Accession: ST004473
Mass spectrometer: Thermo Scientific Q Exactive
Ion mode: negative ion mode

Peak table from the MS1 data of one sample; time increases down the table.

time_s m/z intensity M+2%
580 288.077 3.7e5 -
580 131.138 3.6e5 -
580 128.072 9.8e4 -
580 109.041 8.2e4 -
580 94.925 7.6e4 -
580 328.069 5.8e4 -
580 103.004 5.6e4 -
580 100.004 5.3e4 -
580 168.030 4.2e4 -
581 90.028 2.3e5 -
581 215.065 1.6e5 -
581 307.047 6.9e4 -
581 121.014 6.5e4 -
581 234.158 4.8e4 -
581 114.936 4.6e4 -
581 119.050 4.2e4 -
581 224.934 3.7e4 -
582 99.009 8.3e4 -
582 160.935 7.2e4 -
582 227.079 4.9e4 -
582 262.929 4.7e4 -
582 94.951 3.7e4 -
584 115.071 4.0e5 -
584 143.071 1.7e5 -
584 143.991 1.3e5 -
584 175.984 7.4e4 -
584 213.015 5.8e4 -
584 258.921 4.3e4 -
585 133.050 1.2e5 -
585 228.932 1.2e5 -
585 136.863 7.0e4 -
585 155.108 4.2e4 -
587 74.024 1.7e5 -
588 158.939 1.4e5 -
588 301.121 9.7e4 -
588 115.007 4.0e4 -
590 141.070 1.6e5 -
590 89.051 9.0e4 -
591 148.101 2.3e5 -
591 94.005 8.2e4 -
